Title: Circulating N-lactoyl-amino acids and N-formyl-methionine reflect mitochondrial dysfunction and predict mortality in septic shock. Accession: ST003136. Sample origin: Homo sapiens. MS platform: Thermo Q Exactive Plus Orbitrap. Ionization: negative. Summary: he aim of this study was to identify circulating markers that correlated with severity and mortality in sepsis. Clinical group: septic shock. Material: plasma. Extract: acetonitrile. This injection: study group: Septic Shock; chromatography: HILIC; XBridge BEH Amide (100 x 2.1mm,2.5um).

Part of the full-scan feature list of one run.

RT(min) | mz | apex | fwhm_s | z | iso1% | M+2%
6.54 | 136.953 | 1.1e5 | 5 | - | - | -
6.54 | 236.078 | 1.1e5 | 8 | - | - | -
6.54 | 180.942 | 1.1e5 | 5 | - | - | -
6.54 | 394.005 | 1.1e5 | 5 | - | - | -
6.54 | 126.017 | 9.5e4 | 22 | - | - | -
6.54 | 92.026 | 9.1e4 | 22 | - | - | -
6.54 | 202.941 | 8.4e4 | 7 | - | - | -
6.54 | 484.807 | 8.0e4 | 6 | - | - | -
6.54 | 620.721 | 7.2e4 | 5 | - | - | -
6.54 | 110.025 | 5.3e4 | 18 | - | - | -
6.54 | 92.975 | 4.5e4 | 16 | - | - | -
6.54 | 77.015 | 2.8e4 | 15 | - | - | -
6.54 | 213.078 | 2.8e4 | 7 | - | - | -
6.56 | 336.859 | 9.2e5 | 5 | - | - | -
6.56 | 238.891 | 7.4e5 | 5 | - | - | -
6.56 | 230.030 | 7.1e5 | 5 | - | - | -
6.56 | 456.808 | 6.6e5 | 5 | - | - | -
6.56 | 88.988 | 4.8e5 | 6 | - | - | -
6.56 | 218.905 | 4.0e5 | 5 | - | - | -
6.56 | 358.841 | 3.4e5 | 5 | - | - | -
6.56 | 478.790 | 2.4e5 | 5 | - | - | -
6.56 | 114.933 | 2.0e5 | 5 | - | - | -
6.56 | 142.051 | 1.8e5 | 6 | - | - | -
6.56 | 380.823 | 1.7e5 | 6 | - | - | -
6.56 | 402.804 | 1.7e5 | 6 | - | - | -
6.56 | 530.969 | 1.1e5 | 5 | - | - | -
6.56 | 134.916 | 9.5e4 | 6 | - | - | -
6.56 | 522.754 | 7.8e4 | 5 | - | - | -
6.56 | 106.041 | 6.7e4 | 22 | - | - | -
6.56 | 544.736 | 6.4e4 | 5 | - | - | -
6.56 | 312.823 | 6.3e4 | 18 | - | - | -
6.56 | 552.951 | 6.2e4 | 5 | - | - | -
6.56 | 116.983 | 5.4e4 | 7 | - | - | -
6.56 | 95.952 | 5.4e4 | 5 | - | - | -
6.56 | 161.948 | 5.0e4 | 5 | - | - | -
6.56 | 240.887 | 4.4e4 | 5 | - | - | -
6.56 | 94.030 | 3.6e4 | 13 | - | - | -
6.56 | 716.867 | 3.4e4 | 6 | - | - | -
6.56 | 123.056 | 3.1e4 | 12 | - | - | -
6.58 | 260.873 | 4.4e5 | 6 | - | - | -
6.58 | 176.934 | 3.0e5 | 5 | - | - | -
6.58 | 175.937 | 2.7e5 | 5 | - | - | -
6.58 | 342.876 | 1.8e5 | 6 | - | - | -
6.58 | 111.009 | 1.5e5 | 11 | - | - | -
6.58 | 93.010 | 1.3e5 | 23 | - | - | -
6.58 | 99.020 | 8.2e4 | 23 | - | - | -
6.58 | 276.847 | 6.4e4 | 6 | - | - | -
6.58 | 331.839 | 5.5e4 | 5 | - | - | -
6.58 | 130.087 | 5.1e4 | 20 | - | - | -
6.58 | 262.869 | 4.2e4 | 6 | - | - | -
6.58 | 135.971 | 3.8e4 | 14 | - | - | -
6.58 | 125.036 | 3.7e4 | 14 | - | - | -
6.58 | 120.057 | 3.6e4 | 14 | - | - | -
6.58 | 125.024 | 3.0e4 | 13 | - | - | -
6.60 | 116.928 | 6.7e5 | 5 | - | - | -
6.60 | 85.030 | 6.2e5 | 6 | - | - | -
6.60 | 85.004 | 5.2e5 | 14 | - | - | -
6.60 | 282.948 | 2.7e5 | 7 | - | - | -
6.60 | 147.030 | 2.6e5 | 5 | - | - | -
6.60 | 165.019 | 1.6e5 | 22 | - | - | -
6.60 | 112.040 | 1.0e5 | 12 | - | - | -
6.60 | 95.025 | 9.1e4 | 6 | - | - | -
6.60 | 143.915 | 7.1e4 | 11 | - | - | -
6.60 | 200.986 | 6.2e4 | 10 | - | - | -
6.60 | 116.010 | 4.2e4 | 8 | - | - | -
6.60 | 224.906 | 4.2e4 | 7 | - | - | -
6.60 | 358.850 | 3.9e4 | 6 | - | - | -
6.62 | 195.051 | 4.6e5 | 5 | - | - | -
6.62 | 135.030 | 4.3e5 | 5 | - | - | -
6.62 | 175.025 | 3.6e5 | 5 | - | - | -
6.62 | 107.045 | 2.8e5 | 5 | - | - | -
6.62 | 155.066 | 2.0e5 | 4 | - | - | -
6.62 | 131.046 | 1.0e5 | 4 | - | - | -
6.64 | 405.028 | 3.7e5 | 7 | - | - | -
6.64 | 209.030 | 1.0e5 | 7 | - | - | -
6.66 | 92.035 | 7.7e5 | 12 | - | - | -
6.66 | 347.003 | 4.0e5 | 33 | - | - | -
6.66 | 373.010 | 2.8e5 | 7 | - | - | -
6.68 | 643.103 | 8.5e5 | 14 | - | - | -
6.68 | 288.397 | 6.6e5 | 7 | - | - | -
6.68 | 293.808 | 6.2e5 | 8 | - | - | -
6.68 | 123.545 | 2.4e5 | 7 | - | - | -
6.68 | 86.024 | 2.4e5 | 9 | - | - | -
6.68 | 203.067 | 2.3e5 | 15 | - | - | -
6.70 | 157.098 | 8.0e5 | 6 | - | - | -
6.70 | 86.025 | 6.6e5 | 5 | - | - | -
6.70 | 114.056 | 5.8e5 | 7 | - | - | -
6.70 | 169.977 | 5.6e5 | 5 | - | - | -
6.70 | 132.030 | 4.6e5 | 9 | - | - | -
6.70 | 87.032 | 3.9e5 | 5 | - | - | -
6.70 | 73.023 | 3.2e5 | 6 | - | - | -
6.70 | 88.039 | 2.9e5 | 7 | - | - | -
6.70 | 935.193 | 2.7e5 | 13 | - | - | -
6.70 | 101.048 | 2.3e5 | 6 | - | - | -
6.70 | 189.088 | 2.0e5 | 6 | - | - | -
6.70 | 74.025 | 1.9e5 | 20 | - | - | -
6.70 | 171.077 | 1.8e5 | 8 | - | - | -
6.70 | 100.040 | 1.6e5 | 7 | - | - | -
6.70 | 116.072 | 1.3e5 | 9 | - | - | -
6.72 | 340.022 | 8.4e5 | 5 | - | - | -
